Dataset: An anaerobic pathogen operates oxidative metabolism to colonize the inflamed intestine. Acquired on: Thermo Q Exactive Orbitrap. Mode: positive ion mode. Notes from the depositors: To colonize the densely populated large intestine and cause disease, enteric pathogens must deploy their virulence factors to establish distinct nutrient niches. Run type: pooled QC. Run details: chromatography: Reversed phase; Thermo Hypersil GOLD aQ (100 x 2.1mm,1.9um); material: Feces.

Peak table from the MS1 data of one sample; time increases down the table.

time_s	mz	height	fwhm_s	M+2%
642	118.0862	2.0e6	3	-
643	349.1791	1.7e6	3	4
643	74.0964	1.7e6	5	-
643	255.0652	8.0e5	4	-
644	83.0609	1.0e6	3	-
646	118.0862	2.1e6	6	-
647	724.3732	2.5e6	3	-
647	724.1226	1.8e6	3	-
647	965.1608	1.6e6	3	-
647	740.6547	8.0e5	3	-
648	83.0609	1.0e6	4	-
648	325.1506	9.0e5	3	4
649	83.0609	1.0e6	3	-
650	651.3600	1.2e6	10	-
650	74.0964	1.1e6	1	-
652	118.0862	2.1e6	1	-
652	74.0964	1.2e6	3	-
653	83.0609	1.2e6	7	-
654	118.0862	2.1e6	2	-
655	260.1493	9.8e5	4	-
660	613.2824	1.0e6	3	8
661	319.1652	1.4e6	3	-
661	256.0685	1.7e6	1	-
662	74.0964	1.0e6	5	-
662	118.0862	2.2e6	7	-
662	83.0609	1.1e6	5	-
664	277.0470	3.8e6	4	-
664	74.0964	1.4e6	3	-
665	531.1050	3.7e6	3	8
665	118.0861	2.4e6	2	-
665	83.0608	1.5e6	4	-
665	218.2115	7.7e5	3	-
666	300.1229	1.7e6	6	-
666	74.0964	1.6e6	3	-
667	118.0861	2.4e6	3	-
667	549.3204	1.1e6	2	-
667	262.1648	1.1e6	4	-
668	441.2020	2.7e6	3	7
668	118.0862	2.3e6	8	-
670	531.3100	2.5e6	3	4
670	616.2221	1.5e6	4	5
670	594.2402	1.3e6	3	7
670	628.2932	1.2e6	3	-
670	85.0846	8.0e5	2	-
670	74.0964	1.3e6	3	-
671	411.1915	8.8e6	3	3
671	711.7040	2.0e6	3	-
672	257.0808	7.8e6	3	1
672	489.3072	1.0e6	8	-
673	74.0965	1.0e6	2	-
674	260.1493	1.1e6	4	-
676	118.0862	2.1e6	1	-
676	349.2584	1.1e6	3	-
676	434.1810	9.3e5	3	4
676	74.0964	1.5e6	4	-
677	83.0609	1.3e6	7	-
677	613.2824	1.2e6	3	8
678	287.0550	1.0e6	4	-
679	612.3716	3.7e6	3	-
680	74.0964	2.5e6	1	-
681	83.0609	1.1e6	3	-
682	118.0862	2.3e6	2	-
682	533.3257	9.8e5	3	5
682	442.1643	3.8e6	3	4
682	464.1463	1.5e6	3	4
682	74.0964	1.1e6	2	-
682	660.9717	9.6e5	2	-
682	990.9538	1.9e6	2	-
682	664.8277	1.8e6	3	-
683	643.2929	9.0e5	3	7
684	118.0861	2.2e6	1	-
686	74.0964	1.3e6	4	-
686	740.4299	1.0e6	3	-
686	463.1838	2.5e6	4	4
686	285.0756	2.3e6	1	-
686	486.2599	1.4e6	3	4
689	74.0964	1.4e6	3	-
689	319.1652	1.2e6	3	-
690	118.0862	2.3e6	8	-
690	83.0609	1.4e6	8	-
692	74.0964	1.1e6	4	-
695	349.2584	1.9e6	2	-
696	74.0964	1.2e6	4	-
696	516.2990	7.6e5	6	-
696	83.0609	1.5e6	7	-
696	85.0846	8.9e5	9	-
697	498.2884	5.2e6	7	-
697	650.3897	8.1e5	3	-
697	462.2671	7.7e5	7	-
697	944.9595	1.7e6	4	-
697	596.2559	2.7e6	6	7
697	618.2377	2.7e6	8	5
697	927.9332	1.6e6	4	-
697	919.4197	1.6e6	4	-
698	631.3101	5.5e6	5	-
699	83.0609	1.5e6	2	-
699	90.5262	7.6e5	22	-
700	403.1024	1.1e6	3	-
700	480.2779	2.1e6	7	-
701	118.0862	1.9e6	4	-
701	627.7380	1.3e6	3	-
701	83.0609	1.3e6	5	-
701	784.4204	9.3e5	3	-
701	627.3367	8.9e5	3	-
701	627.5373	1.2e6	3	-
701	523.1160	1.0e6	3	-
702	523.2831	1.1e6	2	-
702	627.9385	8.2e5	3	-
702	784.1697	9.5e5	3	-
702	321.1809	2.1e6	3	-
704	74.0964	1.2e6	8	-
705	118.0862	2.2e6	4	-
705	309.0870	1.8e6	4	2
707	83.0609	1.1e6	3	-
708	118.0862	2.2e6	4	-
712	118.0862	2.2e6	2	-
712	591.3178	1.0e6	5	-
713	118.0862	2.3e6	1	-
713	85.0845	7.8e5	1	-
713	406.2953	3.0e6	3	3
713	538.2811	1.3e6	3	6
713	498.2885	1.1e6	4	5
714	480.2780	3.9e6	3	4
714	74.0964	3.0e6	3	-
714	118.0862	2.3e6	2	-
715	507.2738	9.7e5	3	4
715	573.7005	1.7e6	3	-
715	716.8736	1.3e6	2	-
715	573.9011	1.2e6	3	-
715	573.5001	8.6e5	3	-
716	118.0862	2.2e6	3	-
716	716.6230	1.0e6	2	-
719	529.2946	2.3e6	3	4
719	74.0964	1.5e6	7	-
719	622.1368	8.0e5	2	-
720	621.9362	9.3e5	3	-
722	593.3335	4.1e6	3	7
722	636.0621	1.5e6	3	-
722	635.8114	1.1e6	3	-
723	118.0862	2.1e6	4	-
724	480.2780	6.5e6	3	4
724	467.2864	1.3e6	3	4
725	591.3178	2.2e6	3	6
726	650.7054	1.6e6	3	-
726	596.1165	1.5e6	2	-
726	596.7181	1.2e6	2	-
726	596.3170	2.8e6	2	-
726	745.1443	2.3e6	2	-
726	596.5176	2.2e6	2	-
726	744.8936	1.5e6	2	-
726	118.0861	2.4e6	4	-
728	499.2917	5.6e6	4	-
728	538.2807	3.4e6	6	-
728	1048.6168	1.7e6	3	-
728	133.3292	1.0e6	4	-
728	782.9591	8.1e5	3	-
728	500.2841	8.1e5	4	-
728	587.2863	1.9e6	2	-
728	305.2321	8.6e5	2	-
729	462.2671	1.7e6	4	-
729	518.2947	1.5e6	4	-
729	482.2735	1.1e6	4	-
729	1032.0915	7.9e5	2	-
729	539.2841	1.1e6	6	-
729	561.3567	1.1e6	4	-
729	500.2945	8.6e5	4	-
729	782.4578	7.9e5	3	-
729	773.9447	7.7e5	3	-
730	83.0609	1.8e6	24	-
730	74.0964	1.9e6	8	-
730	589.3020	1.7e6	3	-
731	118.0861	2.3e6	1	-
732	118.0862	2.3e6	6	-
732	74.0964	1.3e6	1	-
733	591.3178	6.6e6	3	5
733	363.1947	1.6e6	3	5
735	589.3023	3.8e6	3	-
737	83.0609	1.2e6	4	-
738	74.0964	1.4e6	2	-
738	336.2532	1.0e6	3	3
739	559.8160	9.6e5	3	-
741	532.2941	2.1e6	3	5
741	549.3206	1.1e6	2	5
742	363.1947	1.3e6	3	5
744	118.0862	2.1e6	4	-
746	804.7143	1.5e6	2	-
747	118.0862	2.1e6	4	-
748	496.2727	8.6e5	3	4
749	514.2835	5.6e6	4	5
749	536.2653	1.2e6	4	-
750	118.0862	2.2e6	7	-
751	643.8637	7.8e5	2	-
752	273.0757	1.7e6	3	-
752	695.3783	1.7e6	2	6
753	489.3073	2.2e6	3	4
753	267.1162	9.8e5	3	5
753	419.1611	8.9e5	3	-
753	397.1793	3.6e6	3	4
753	74.0964	2.1e6	14	-
753	442.2371	1.3e6	3	4
754	966.0878	1.0e6	3	-
755	83.0609	1.3e6	17	-
756	517.3309	1.1e6	3	4
757	74.0964	2.1e6	13	-
757	442.3165	2.3e6	2	4
758	486.3216	7.9e5	2	6
758	547.3050	1.8e6	3	5
759	83.0609	1.2e6	3	-
759	531.3101	5.0e6	3	4
759	118.0862	2.2e6	5	-
759	514.2836	2.0e6	3	4
760	496.2729	1.9e6	3	5
762	344.2795	1.9e6	3	2
763	230.1752	9.2e5	3	-
765	450.2963	8.0e5	2	4
765	118.0862	2.3e6	5	-
768	426.1944	8.2e5	3	4
769	74.0964	1.8e6	2	-
769	83.0609	1.5e6	12	-
770	118.0862	2.5e6	6	-
771	344.2796	1.8e6	3	-
772	452.3121	7.3e6	2	3
772	597.2878	5.1e6	3	8
773	74.0964	2.5e6	8	-
775	118.0862	2.2e6	1	-
778	216.1959	1.4e6	3	-
778	517.3308	8.7e5	3	-
778	597.2875	1.3e6	3	8
779	118.0862	2.3e6	3	-
780	74.0964	2.6e6	6	-
780	959.5209	1.2e6	2	19
780	331.0812	3.8e6	3	2
780	118.0862	2.3e6	2	-
782	546.3097	2.0e6	2	4
782	563.3362	1.9e6	2	5
782	118.0862	2.3e6	1	-
785	211.1330	1.9e6	2	-
785	514.2836	1.6e6	2	6
785	536.2654	9.4e5	2	5
785	118.0862	2.4e6	2	-
785	494.2572	1.2e6	2	5
786	211.1330	4.1e6	1	-
787	118.0862	2.4e6	1	-
788	211.1329	8.3e6	3	-
790	516.2991	5.7e6	2	5
790	498.2884	5.1e6	2	4
790	480.2778	3.4e6	2	5
790	118.0861	2.7e6	3	-
790	538.2809	1.9e6	3	4
791	517.3308	4.7e6	2	4
791	464.2830	2.1e6	3	5
791	500.3040	1.7e6	3	5
791	452.3119	9.6e5	3	5
792	118.0862	2.5e6	2	-
792	74.0964	1.9e6	4	-
792	482.2936	1.4e6	3	4
792	506.3478	8.9e5	3	-
794	191.1642	1.2e6	2	-
794	118.0861	2.6e6	4	-
794	74.0963	1.6e6	1	-
795	538.2807	3.0e6	4	-
795	1031.5901	8.0e6	2	21
795	1048.6169	2.7e6	3	-
795	462.2671	2.3e6	3	5
796	480.2778	4.6e6	3	-
796	561.3567	1.5e6	3	-
796	133.3292	8.7e5	3	-
796	539.2842	9.5e5	4	-
797	83.0609	2.2e6	35	-
797	85.0846	8.3e5	13	-
798	74.0964	1.9e6	6	-
799	118.0862	2.3e6	2	-
801	118.0861	2.3e6	1	-
802	504.2626	5.3e6	2	4
804	118.0862	2.5e6	4	-
805	369.2247	6.0e6	2	2
805	392.3005	5.3e6	3	2
805	311.2216	2.7e6	2	2
805	329.2321	1.3e6	2	-
805	293.2110	1.2e6	2	-
807	74.0964	2.1e6	6	-
808	118.0862	2.5e6	1	-
808	74.0964	2.4e6	1	-
809	118.0862	2.5e6	2	-
810	74.0964	2.3e6	2	-
813	500.2489	2.2e6	3	5
813	205.1435	1.3e6	4	-
813	515.3149	9.1e5	3	5
814	482.2935	2.3e6	3	5
814	464.2830	8.6e5	3	6
814	118.0861	2.4e6	4	-
815	487.3418	9.8e5	2	6
815	355.2454	6.6e6	2	1
815	297.2424	4.1e6	3	2
815	279.2318	2.2e6	3	-
816	315.2530	3.1e6	3	1
816	350.2900	2.9e6	3	-
816	957.5052	1.2e6	3	18
816	118.0862	2.6e6	1	-
816	426.3212	2.5e6	3	4
816	391.2841	9.1e5	3	-
817	373.2737	8.1e6	3	4
817	74.0964	3.4e6	10	-
817	355.2629	2.2e6	2	5
817	83.0609	1.9e6	10	-
817	994.5225	1.3e6	2	18
817	413.2661	1.1e6	3	-
817	214.1802	1.1e6	3	-
818	226.1802	6.2e6	3	1
819	289.2485	7.1e6	3	1
819	266.1726	1.4e6	3	-
819	118.0861	2.6e6	2	-
820	214.1802	1.4e6	3	-
821	857.4473	9.7e5	2	-
821	515.3150	2.2e6	2	4
823	118.0861	2.4e6	3	-
824	246.2428	1.5e6	3	-
825	118.0861	2.5e6	3	-
826	74.0964	2.2e6	3	-
827	193.1588	1.3e6	1	-
829	259.0965	1.1e6	3	-
830	118.0862	2.5e6	2	-
830	348.2744	4.6e6	3	2
830	376.3057	1.9e6	3	2
830	353.2297	9.7e5	3	-
833	506.3476	8.1e5	2	5
834	118.0861	2.6e6	3	-
834	426.3212	1.9e6	4	5
834	262.2376	1.6e6	3	-
834	520.3632	9.6e5	3	5
834	503.3365	7.8e5	3	7
836	431.2768	3.3e6	2	3
836	391.2841	7.5e6	2	4
836	355.2630	7.5e6	2	3
836	817.5823	7.5e6	2	16
836	839.5642	3.7e6	2	14
837	269.0808	1.1e6	3	-
837	480.2778	9.8e5	2	6
838	83.0609	2.0e6	23	-
838	74.0964	1.9e6	3	-
841	90.5262	8.2e5	4	-
843	379.2954	7.9e5	2	4
843	118.0862	2.2e6	2	-
845	373.2737	4.7e6	3	3
845	118.0862	2.7e6	3	-
846	299.0914	1.0e6	3	-
847	118.0862	2.7e6	3	-
847	482.2935	1.3e6	2	5
848	522.2861	9.2e5	3	5
848	326.2325	9.7e5	3	-
849	118.0862	2.6e6	2	-
849	74.0964	3.0e6	8	-
851	118.0861	2.5e6	1	-
853	424.3057	8.8e6	3	4
853	389.2685	2.2e6	3	3
853	353.2474	1.3e6	3	3
853	452.3369	2.0e6	6	-
853	379.2954	1.6e6	2	-
853	394.2258	1.2e6	4	2
853	371.2580	8.6e5	3	-
854	517.3308	2.7e6	2	4
854	464.2830	8.1e5	2	8
854	500.3041	7.9e5	2	5
854	118.0862	2.7e6	4	-
856	118.0861	3.1e6	1	-
856	429.2610	2.2e6	2	-
856	837.5483	2.1e6	2	-
856	472.3033	8.3e5	3	-
856	431.2767	8.1e6	3	4
856	839.5640	6.5e6	2	17
856	817.5820	5.2e6	2	17
857	379.2953	5.2e6	2	2
857	355.2629	2.0e6	2	3
857	305.1746	1.4e6	2	-
857	118.0861	2.9e6	1	-
857	74.0964	4.4e6	8	-
858	383.3266	1.4e6	2	3
858	90.5262	7.7e5	5	-
859	83.0609	1.9e6	2	-
860	74.0964	2.6e6	5	-
860	361.2847	9.8e5	2	-
861	118.0861	2.3e6	2	-
863	118.0861	2.5e6	1	-
864	83.0609	1.7e6	8	-
864	553.2941	1.4e6	2	5
864	84.0812	8.7e6	2	-
866	532.3996	8.4e5	3	8
866	504.3682	7.8e5	3	6
867	74.0964	3.0e6	5	-
868	500.3040	2.6e6	2	5
868	461.3008	8.1e5	2	5
869	118.0861	2.5e6	3	-
869	426.3212	1.7e6	2	3
869	517.3306	1.5e6	2	4
869	518.3840	1.8e6	3	6
869	490.3526	1.5e6	3	5
869	473.3261	9.4e5	3	7
870	118.0861	2.4e6	3	-
870	407.2791	1.0e6	3	3
871	74.0964	3.1e6	3	-
